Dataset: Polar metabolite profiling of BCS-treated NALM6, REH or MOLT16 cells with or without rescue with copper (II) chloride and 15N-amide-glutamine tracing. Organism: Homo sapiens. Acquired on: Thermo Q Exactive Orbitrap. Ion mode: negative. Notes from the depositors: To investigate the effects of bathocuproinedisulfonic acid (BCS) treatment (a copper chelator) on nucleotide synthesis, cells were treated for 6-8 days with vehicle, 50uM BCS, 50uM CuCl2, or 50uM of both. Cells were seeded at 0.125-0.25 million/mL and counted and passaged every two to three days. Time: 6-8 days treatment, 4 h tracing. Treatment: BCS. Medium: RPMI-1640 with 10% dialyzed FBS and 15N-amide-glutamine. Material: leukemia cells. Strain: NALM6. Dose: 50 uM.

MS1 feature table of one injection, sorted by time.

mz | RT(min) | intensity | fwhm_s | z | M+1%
147.021 | 10.40 | 3.5e5 | 6 | - | -
412.052 | 10.40 | 3.3e5 | 10 | - | -
89.013 | 10.40 | 3.3e5 | 23 | - | -
419.098 | 10.40 | 3.2e5 | 15 | - | -
113.026 | 10.40 | 3.1e5 | 6 | - | -
504.010 | 10.40 | 2.4e5 | 13 | - | -
213.003 | 10.40 | 2.3e5 | 19 | - | -
342.076 | 10.40 | 2.1e5 | 16 | - | -
231.000 | 10.40 | 1.7e5 | 4 | - | -
408.825 | 10.40 | 1.5e5 | 6 | - | -
301.018 | 10.40 | 1.5e5 | 19 | - | -
381.105 | 10.40 | 1.4e5 | 4 | - | -
173.027 | 10.40 | 1.3e5 | 6 | - | -
563.044 | 10.40 | 1.2e5 | 9 | - | -
619.036 | 10.42 | 1.3e5 | 16 | - | -
191.012 | 10.42 | 1.2e6 | 9 | - | -
539.068 | 10.42 | 9.2e5 | 11 | - | -
147.024 | 10.42 | 8.4e5 | 6 | - | -
263.018 | 10.42 | 2.6e5 | 4 | - | -
421.040 | 10.42 | 2.2e5 | 16 | - | -
269.068 | 10.42 | 2.1e5 | 12 | - | -
267.073 | 10.42 | 1.9e5 | 10 | - | -
503.984 | 10.42 | 1.5e5 | 17 | - | -
363.997 | 10.42 | 1.3e5 | 3 | - | -
379.089 | 10.42 | 1.3e5 | 4 | - | -
400.845 | 10.42 | 1.3e5 | 6 | - | -
602.075 | 10.42 | 1.3e5 | 4 | - | -
231.028 | 10.42 | 1.3e5 | 4 | - | -
395.084 | 10.42 | 1.2e5 | 3 | - | -
322.078 | 10.42 | 1.2e5 | 3 | - | -
294.083 | 10.44 | 3.6e5 | 31 | - | -
191.031 | 10.45 | 1.0e6 | 17 | - | -
110.026 | 10.45 | 4.6e5 | 94 | - | -
348.037 | 10.45 | 3.7e5 | 9 | - | -
141.021 | 10.45 | 2.3e5 | 13 | - | -
579.039 | 10.45 | 1.8e5 | 8 | - | -
406.044 | 10.45 | 1.6e5 | 8 | - | -
251.041 | 10.45 | 1.6e5 | 12 | - | -
615.015 | 10.47 | 2.7e5 | 8 | 1 | 15
633.026 | 10.47 | 2.6e5 | 11 | - | -
442.002 | 10.47 | 1.6e5 | 10 | - | -
209.021 | 10.47 | 9.4e5 | 28 | - | -
161.010 | 10.47 | 7.6e5 | 45 | - | -
421.024 | 10.47 | 7.5e5 | 16 | - | -
72.993 | 10.47 | 5.5e5 | 9 | - | -
555.063 | 10.47 | 4.8e5 | 9 | - | -
140.037 | 10.47 | 3.8e5 | 7 | - | -
98.967 | 10.47 | 2.8e5 | 7 | - | -
455.085 | 10.47 | 1.9e5 | 10 | - | -
459.009 | 10.47 | 1.5e5 | 6 | - | -
421.012 | 10.47 | 1.4e5 | 4 | - | -
359.011 | 10.47 | 1.4e5 | 10 | - | -
222.041 | 10.47 | 1.2e5 | 6 | - | -
417.053 | 10.49 | 2.2e6 | 13 | 1 | 17
426.042 | 10.49 | 2.0e6 | 15 | - | -
557.057 | 10.49 | 6.0e5 | 9 | - | -
440.998 | 10.50 | 1.0e6 | 12 | - | -
233.012 | 10.50 | 4.8e5 | 13 | - | -
439.035 | 10.50 | 4.0e5 | 12 | - | -
143.109 | 10.50 | 3.5e5 | 26 | - | -
428.950 | 10.50 | 2.9e5 | 26 | - | -
185.113 | 10.50 | 2.5e5 | 43 | - | -
518.976 | 10.50 | 2.2e5 | 13 | - | -
136.042 | 10.50 | 1.8e5 | 38 | - | -
86.988 | 10.50 | 1.7e5 | 7 | - | -
140.985 | 10.50 | 1.6e5 | 9 | - | -
262.057 | 10.50 | 1.5e5 | 3 | - | -
259.046 | 10.50 | 1.4e5 | 15 | - | -
439.050 | 10.50 | 1.4e5 | 19 | - | -
454.066 | 10.50 | 1.3e5 | 12 | 1 | 18
438.037 | 10.50 | 1.3e5 | 3 | - | -
522.077 | 10.51 | 1.3e5 | 8 | - | -
228.997 | 10.52 | 1.4e6 | 15 | - | -
184.026 | 10.52 | 1.1e6 | 15 | - | -
229.012 | 10.52 | 8.1e5 | 14 | - | -
112.990 | 10.52 | 6.0e5 | 6 | - | -
166.016 | 10.52 | 5.5e5 | 16 | - | -
189.022 | 10.52 | 4.9e5 | 16 | - | -
119.000 | 10.52 | 4.2e5 | 12 | - | -
422.989 | 10.52 | 3.0e5 | 11 | 1 | 32
452.994 | 10.52 | 2.5e5 | 9 | - | -
313.058 | 10.52 | 1.7e5 | 13 | - | -
631.010 | 10.52 | 1.7e5 | 9 | - | -
232.015 | 10.52 | 1.6e5 | 15 | - | -
264.161 | 10.52 | 1.3e5 | 4 | - | -
558.060 | 10.52 | 1.2e5 | 9 | - | -
534.971 | 10.52 | 1.2e5 | 9 | - | -
427.959 | 10.54 | 5.6e5 | 28 | - | -
183.972 | 10.54 | 5.1e5 | 26 | - | -
314.055 | 10.54 | 4.4e5 | 13 | 1 | 14
438.983 | 10.54 | 3.9e5 | 10 | 1 | 10
400.046 | 10.54 | 3.5e5 | 14 | - | -
140.013 | 10.54 | 3.1e5 | 18 | - | -
199.171 | 10.54 | 2.3e5 | 12 | - | -
520.004 | 10.54 | 1.7e5 | 13 | - | -
368.009 | 10.54 | 1.6e5 | 13 | - | -
173.027 | 10.54 | 1.6e5 | 7 | - | -
202.037 | 10.54 | 1.4e5 | 18 | - | -
129.040 | 10.54 | 1.4e5 | 6 | - | -
137.037 | 10.54 | 1.3e5 | 6 | - | -
223.026 | 10.54 | 1.3e5 | 4 | - | -
325.078 | 10.56 | 1.3e5 | 15 | - | -
437.019 | 10.57 | 1.8e6 | 11 | 1 | 12
227.962 | 10.57 | 6.2e5 | 28 | - | -
437.034 | 10.57 | 3.3e5 | 10 | - | -
456.993 | 10.57 | 2.6e5 | 10 | - | -
207.024 | 10.57 | 2.5e5 | 6 | - | -
310.989 | 10.57 | 2.1e5 | 12 | - | -
266.999 | 10.57 | 1.3e5 | 11 | - | -
453.994 | 10.59 | 5.0e5 | 10 | - | -
261.109 | 10.59 | 6.1e5 | 9 | - | -
459.000 | 10.59 | 4.5e5 | 10 | - | -
154.982 | 10.59 | 3.1e5 | 21 | - | -
351.094 | 10.59 | 2.7e5 | 47 | - | -
205.000 | 10.59 | 2.1e5 | 36 | - | -
602.988 | 10.59 | 1.7e5 | 18 | 1 | 15
163.020 | 10.59 | 1.7e5 | 9 | - | -
118.053 | 10.59 | 1.7e5 | 9 | - | -
407.098 | 10.59 | 1.5e5 | 18 | - | -
175.017 | 10.59 | 1.5e5 | 6 | - | -
163.082 | 10.59 | 1.5e5 | 6 | - | -
75.026 | 10.59 | 1.4e5 | 10 | - | -
243.099 | 10.59 | 1.4e5 | 12 | - | -
200.975 | 10.62 | 1.9e5 | 15 | - | -
137.026 | 10.62 | 1.4e5 | 19 | - | -
172.026 | 10.62 | 1.3e5 | 27 | - | -
171.104 | 10.62 | 1.2e5 | 10 | - | -
484.076 | 10.64 | 1.2e6 | 14 | - | -
467.045 | 10.64 | 3.0e5 | 10 | 1 | 18
201.005 | 10.64 | 1.3e6 | 18 | - | -
323.062 | 10.64 | 6.2e5 | 18 | - | -
131.036 | 10.64 | 1.4e5 | 30 | - | -
266.982 | 10.64 | 1.3e5 | 9 | - | -
137.037 | 10.64 | 1.2e5 | 12 | - | -
259.023 | 10.66 | 1.6e6 | 12 | 1 | 7
482.082 | 10.66 | 1.9e5 | 16 | 1 | 49
333.060 | 10.67 | 1.2e6 | 12 | 1 | 10
157.125 | 10.67 | 4.8e5 | 549 | - | -
396.971 | 10.67 | 2.7e5 | 19 | - | -
485.080 | 10.67 | 2.4e5 | 16 | 1 | 26
451.051 | 10.67 | 1.7e5 | 12 | 1 | 31
147.039 | 10.67 | 1.5e5 | 15 | - | -
163.075 | 10.67 | 1.3e5 | 22 | - | -
407.083 | 10.69 | 1.5e5 | 23 | - | -
384.082 | 10.69 | 3.3e5 | 13 | - | -
335.074 | 10.69 | 1.9e5 | 21 | - | -
109.042 | 10.69 | 1.8e5 | 40 | - | -
126.021 | 10.69 | 1.8e5 | 38 | - | -
304.992 | 10.69 | 1.4e5 | 9 | - | -
100.041 | 10.72 | 7.3e5 | 83 | - | -
95.980 | 10.72 | 3.8e5 | 63 | - | -
385.027 | 10.72 | 1.9e5 | 11 | - | -
307.007 | 10.72 | 1.9e5 | 16 | - | -
232.047 | 10.72 | 1.5e5 | 17 | - | -
175.034 | 10.72 | 1.4e5 | 9 | - | -
129.040 | 10.72 | 1.3e5 | 7 | - | -
292.068 | 10.72 | 1.3e5 | 17 | - | -
165.068 | 10.72 | 1.2e5 | 24 | - | -
291.036 | 10.72 | 1.2e5 | 24 | - | -
302.052 | 10.74 | 2.0e6 | 24 | 1 | 14
293.052 | 10.74 | 2.2e5 | 20 | - | -
593.190 | 10.74 | 2.2e5 | 12 | 1 | 40
424.055 | 10.74 | 1.9e5 | 36 | - | -
376.021 | 10.77 | 1.0e6 | 12 | - | -
578.960 | 10.77 | 9.5e5 | 26 | 1 | 25
369.032 | 10.77 | 5.7e5 | 13 | 1 | 11
112.990 | 10.77 | 3.9e5 | 6 | - | -
198.987 | 10.77 | 3.4e5 | 18 | - | -
288.997 | 10.77 | 2.3e5 | 15 | - | -
100.986 | 10.77 | 1.5e5 | 28 | - | -
197.978 | 10.77 | 1.3e5 | 22 | - | -
428.990 | 10.77 | 1.2e5 | 16 | - | -
350.042 | 10.79 | 2.6e5 | 12 | - | -
332.031 | 10.79 | 2.5e5 | 12 | - | -
363.002 | 10.79 | 2.0e6 | 10 | 1 | 14
349.023 | 10.79 | 1.6e6 | 15 | 1 | 11
351.038 | 10.79 | 1.3e6 | 12 | 1 | 15
394.032 | 10.79 | 1.1e6 | 12 | - | -
275.022 | 10.79 | 2.9e5 | 10 | - | -
387.042 | 10.79 | 2.9e5 | 12 | - | -
453.089 | 10.79 | 2.8e5 | 17 | - | -
365.053 | 10.79 | 2.3e5 | 10 | - | -
445.054 | 10.79 | 2.2e5 | 10 | - | -
125.026 | 10.79 | 2.1e5 | 18 | - | -
172.959 | 10.79 | 2.0e5 | 31 | - | -
203.001 | 10.79 | 1.9e5 | 13 | - | -
382.966 | 10.79 | 1.9e5 | 50 | - | -
360.026 | 10.79 | 1.9e5 | 12 | - | -
131.017 | 10.79 | 1.5e5 | 10 | - | -
410.988 | 10.79 | 1.4e5 | 12 | - | -
392.028 | 10.79 | 1.3e5 | 11 | - | -
441.070 | 10.79 | 1.3e5 | 15 | - | -
123.010 | 10.79 | 1.2e5 | 15 | - | -
319.012 | 10.81 | 1.4e6 | 10 | 1 | 12
333.028 | 10.81 | 9.5e5 | 12 | - | -
305.033 | 10.81 | 1.2e5 | 12 | - | -
161.047 | 10.82 | 7.4e5 | 15 | - | -
361.023 | 10.82 | 6.7e5 | 13 | 1 | 16
335.976 | 10.82 | 2.2e5 | 19 | - | -
317.033 | 10.82 | 2.1e5 | 9 | - | -
407.009 | 10.82 | 1.7e5 | 19 | - | -
321.028 | 10.82 | 1.7e5 | 18 | - | -
247.027 | 10.82 | 1.6e5 | 9 | - | -
365.018 | 10.82 | 1.4e5 | 13 | - | -
580.956 | 10.82 | 1.4e5 | 27 | - | -
355.016 | 10.82 | 1.2e5 | 8 | - | -
391.014 | 10.82 | 1.2e5 | 14 | - | -
243.063 | 10.83 | 1.2e5 | 13 | - | -
289.034 | 10.84 | 9.1e5 | 14 | - | -
362.006 | 10.84 | 6.4e5 | 10 | - | -
88.988 | 10.84 | 5.9e5 | 7 | - | -
78.959 | 10.84 | 4.7e5 | 6 | - | -
348.026 | 10.84 | 4.7e5 | 12 | - | -
318.016 | 10.84 | 3.9e5 | 10 | - | -
193.036 | 10.84 | 1.5e5 | 19 | - | -
309.047 | 10.84 | 1.4e5 | 17 | - | -
143.073 | 10.84 | 1.3e5 | 13 | - | -
273.073 | 10.86 | 2.7e5 | 14 | - | -
192.053 | 10.87 | 9.9e5 | 10 | 1 | 6
345.058 | 10.87 | 2.6e5 | 10 | - | -
356.063 | 10.87 | 2.2e5 | 11 | 1 | 20
379.966 | 10.87 | 1.9e5 | 26 | - | -
351.021 | 10.87 | 1.7e5 | 9 | - | -
406.044 | 10.87 | 1.7e5 | 25 | - | -
133.020 | 10.87 | 1.6e5 | 10 | - | -
381.981 | 10.88 | 2.8e5 | 53 | - | -
359.007 | 10.88 | 2.6e5 | 10 | 1 | 8
365.037 | 10.89 | 1.9e6 | 13 | 1 | 12
236.042 | 10.89 | 2.7e5 | 12 | - | -
168.992 | 10.89 | 2.6e5 | 13 | - | -
307.031 | 10.89 | 2.2e5 | 10 | - | -
381.032 | 10.89 | 2.0e5 | 12 | - | -
350.073 | 10.89 | 2.0e5 | 17 | - | -
373.022 | 10.89 | 1.3e5 | 12 | - | -
257.982 | 10.91 | 1.4e6 | 3 | - | -
88.988 | 10.91 | 5.8e5 | 4 | - | -
465.089 | 10.91 | 5.5e5 | 12 | 1 | 21
444.081 | 10.91 | 1.7e5 | 24 | - | -
321.047 | 10.94 | 5.0e5 | 15 | - | -
326.974 | 10.96 | 2.4e5 | 26 | - | -
392.016 | 10.96 | 1.3e6 | 10 | - | -
170.995 | 10.96 | 8.1e5 | 13 | - | -
389.018 | 10.96 | 5.2e5 | 9 | 1 | 12
422.039 | 10.96 | 3.3e5 | 12 | - | -
219.176 | 10.96 | 2.7e5 | 46 | - | -
146.011 | 10.96 | 2.2e5 | 10 | - | -
171.140 | 10.96 | 2.1e5 | 47 | - | -
197.997 | 10.96 | 1.6e5 | 25 | - | -
452.050 | 10.96 | 1.5e5 | 9 | - | -
138.987 | 10.99 | 2.2e6 | 6 | - | -
169.993 | 10.99 | 1.9e6 | 6 | - | -
364.991 | 10.99 | 1.4e6 | 3 | 1 | 12
350.976 | 10.99 | 1.1e6 | 3 | - | -
426.937 | 10.99 | 7.8e5 | 3 | 1 | 16
602.988 | 10.99 | 7.5e5 | 3 | 1 | 21
332.063 | 10.99 | 7.2e5 | 3 | - | -
276.988 | 10.99 | 5.4e5 | 3 | - | -
110.993 | 10.99 | 4.7e5 | 13 | - | -
260.993 | 10.99 | 3.9e5 | 3 | - | -
503.056 | 10.99 | 2.9e5 | 4 | - | -
118.016 | 10.99 | 2.8e5 | 18 | - | -
116.037 | 10.99 | 2.7e5 | 120 | - | -
135.058 | 10.99 | 2.4e5 | 10 | - | -
175.017 | 10.99 | 2.3e5 | 4 | - | -
492.943 | 10.99 | 2.0e5 | 4 | - | -
322.078 | 10.99 | 1.8e5 | 19 | - | -
213.079 | 10.99 | 1.7e5 | 27 | - | -
149.011 | 10.99 | 1.7e5 | 12 | - | -
266.088 | 10.99 | 1.6e5 | 4 | - | -
394.756 | 10.99 | 1.6e5 | 6 | - | -
108.005 | 10.99 | 1.6e5 | 18 | - | -
351.057 | 10.99 | 1.4e5 | 6 | - | -
306.084 | 10.99 | 1.4e5 | 10 | - | -
556.979 | 10.99 | 1.4e5 | 9 | - | -
331.072 | 10.99 | 1.3e5 | 4 | - | -
410.960 | 10.99 | 1.3e5 | 3 | - | -
159.031 | 10.99 | 1.2e5 | 16 | - | -
174.964 | 10.99 | 1.2e5 | 28 | - | -
427.042 | 11.01 | 1.3e5 | 6 | - | -
96.978 | 11.01 | 3.3e5 | 158 | - | -
310.989 | 11.01 | 3.3e5 | 46 | - | -
129.032 | 11.01 | 2.0e5 | 28 | - | -
388.021 | 11.01 | 1.7e5 | 9 | - | -
535.038 | 11.01 | 1.4e5 | 10 | - | -
497.056 | 11.01 | 1.4e5 | 13 | - | -
230.001 | 11.01 | 1.3e5 | 4 | - | -
445.005 | 11.01 | 1.2e5 | 9 | - | -
233.012 | 11.03 | 1.2e5 | 10 | - | -
135.025 | 11.04 | 1.3e6 | 16 | - | -
135.023 | 11.04 | 5.2e5 | 15 | - | -
208.047 | 11.04 | 4.5e5 | 13 | - | -
155.000 | 11.04 | 4.2e5 | 16 | - | -
112.990 | 11.04 | 3.2e5 | 6 | - | -
365.084 | 11.04 | 2.7e5 | 15 | - | -
426.031 | 11.04 | 2.5e5 | 6 | - | -
309.993 | 11.04 | 1.2e5 | 7 | - | -
129.040 | 11.04 | 1.2e5 | 13 | - | -
273.026 | 11.06 | 2.4e5 | 19 | - | -
164.058 | 11.06 | 1.1e6 | 15 | - | -
228.997 | 11.06 | 1.1e6 | 49 | - | -
459.001 | 11.06 | 6.3e5 | 44 | 1 | 20
452.994 | 11.06 | 3.6e5 | 21 | - | -
423.062 | 11.06 | 3.1e5 | 21 | - | -
115.042 | 11.06 | 2.9e5 | 68 | - | -
229.977 | 11.06 | 2.1e5 | 4 | - | -
237.026 | 11.06 | 2.0e5 | 18 | - | -
422.058 | 11.06 | 1.8e5 | 13 | - | -
290.008 | 11.06 | 1.6e5 | 13 | - | -
744.085 | 11.06 | 1.6e5 | 7 | - | -
247.046 | 11.06 | 1.5e5 | 22 | - | -
308.051 | 11.06 | 1.4e5 | 4 | - | -
423.078 | 11.06 | 1.3e5 | 7 | - | -
291.036 | 11.06 | 1.2e5 | 7 | - | -
422.976 | 11.08 | 1.3e5 | 7 | - | -
89.025 | 11.09 | 1.5e6 | 47 | - | -
78.959 | 11.09 | 4.9e5 | 7 | - | -
165.021 | 11.09 | 3.1e5 | 514 | - | -
567.050 | 11.09 | 2.7e5 | 7 | - | -
217.036 | 11.09 | 2.5e5 | 22 | - | -
86.001 | 11.09 | 2.0e5 | 9 | - | -
348.058 | 11.09 | 1.6e5 | 10 | - | -
311.062 | 11.09 | 1.5e5 | 19 | - | -
284.268 | 11.09 | 1.3e5 | 4 | - | -
371.539 | 11.09 | 1.3e5 | 9 | - | -
74.001 | 11.09 | 1.2e5 | 9 | - | -
168.985 | 11.09 | 1.2e5 | 25 | - | -
319.044 | 11.11 | 5.7e5 | 16 | 1 | 8
350.042 | 11.11 | 3.9e5 | 41 | - | -
527.067 | 11.11 | 1.6e5 | 16 | - | -
264.473 | 11.11 | 1.7e6 | 12 | - | -
88.988 | 11.11 | 1.4e6 | 44 | - | -
72.993 | 11.11 | 1.1e6 | 13 | - | -
307.048 | 11.11 | 1.1e6 | 19 | - | -
157.013 | 11.11 | 7.9e5 | 47 | - | -
89.006 | 11.11 | 3.8e5 | 9 | - | -
278.057 | 11.11 | 2.9e5 | 14 | - | -
437.007 | 11.11 | 2.5e5 | 18 | - | -
199.992 | 11.11 | 2.5e5 | 34 | - | -
86.025 | 11.11 | 2.4e5 | 44 | - | -
531.952 | 11.11 | 2.3e5 | 11 | - | -
93.035 | 11.11 | 2.2e5 | 55 | - | -
535.973 | 11.11 | 1.6e5 | 9 | - | -
421.795 | 11.11 | 1.3e5 | 11 | - | -
306.052 | 11.13 | 2.6e5 | 16 | - | -
497.139 | 11.13 | 1.2e5 | 10 | - | -
128.037 | 11.14 | 1.6e6 | 317 | - | -
351.038 | 11.14 | 1.4e6 | 42 | - | -
263.977 | 11.14 | 1.3e6 | 16 | - | -
279.053 | 11.14 | 1.0e6 | 21 | - | -
566.046 | 11.14 | 8.7e5 | 11 | - | -
362.994 | 11.14 | 3.7e5 | 141 | - | -
423.249 | 11.14 | 3.2e5 | 14 | - | -
105.759 | 11.14 | 3.1e5 | 21 | - | -
228.985 | 11.14 | 2.4e5 | 6 | - | -
533.093 | 11.14 | 2.1e5 | 15 | - | -
81.046 | 11.14 | 1.9e5 | 40 | - | -
587.980 | 11.14 | 1.9e5 | 11 | - | -
265.471 | 11.14 | 1.4e5 | 9 | - | -
558.913 | 11.14 | 1.3e5 | 3 | - | -
260.860 | 11.14 | 1.3e5 | 6 | - | -
565.048 | 11.16 | 7.7e5 | 14 | - | -
367.486 | 11.16 | 5.1e5 | 10 | - | -
508.986 | 11.16 | 2.6e5 | 12 | 1 | 25
282.021 | 11.16 | 1.6e5 | 10 | - | -
307.068 | 11.16 | 1.4e5 | 16 | - | -
625.936 | 11.16 | 1.3e5 | 12 | - | -
134.049 | 11.16 | 9.6e5 | 16 | - | -
392.904 | 11.16 | 6.5e5 | 15 | 1 | 25
78.959 | 11.16 | 6.2e5 | 10 | - | -
534.971 | 11.16 | 5.8e5 | 13 | - | -
438.983 | 11.16 | 5.1e5 | 10 | - | -
289.116 | 11.16 | 4.2e5 | 12 | - | -
422.791 | 11.16 | 3.9e5 | 24 | - | -
647.005 | 11.16 | 3.8e5 | 9 | 1 | 38
545.969 | 11.16 | 3.5e5 | 16 | 1 | 26
965.984 | 11.16 | 2.3e5 | 6 | - | -
423.261 | 11.16 | 2.2e5 | 14 | - | -
331.494 | 11.16 | 1.5e5 | 6 | - | -
281.052 | 11.16 | 1.2e5 | 18 | - | -
529.954 | 11.18 | 1.6e6 | 15 | 1 | 18
416.040 | 11.18 | 5.8e5 | 21 | 1 | 37
458.041 | 11.18 | 1.2e5 | 16 | - | -
507.982 | 11.19 | 2.0e6 | 15 | - | -
506.992 | 11.19 | 1.5e6 | 14 | - | -
135.072 | 11.19 | 1.4e6 | 12 | - | -
423.047 | 11.19 | 6.5e5 | 15 | - | -
264.973 | 11.19 | 4.1e5 | 10 | - | -
207.007 | 11.19 | 3.9e5 | 9 | - | -
207.094 | 11.19 | 2.7e5 | 18 | - | -
367.988 | 11.19 | 2.7e5 | 7 | - | -
207.030 | 11.19 | 2.3e5 | 9 | - | -
402.995 | 11.19 | 2.3e5 | 11 | - | -
352.041 | 11.19 | 1.9e5 | 18 | - | -
423.070 | 11.19 | 1.9e5 | 24 | - | -
152.997 | 11.19 | 1.4e5 | 16 | - | -
158.926 | 11.19 | 1.4e5 | 18 | - | -
81.779 | 11.19 | 1.3e5 | 9 | - | -
101.004 | 11.19 | 1.3e5 | 15 | - | -
291.084 | 11.19 | 1.3e5 | 4 | - | -
139.025 | 11.19 | 1.3e5 | 18 | - | -
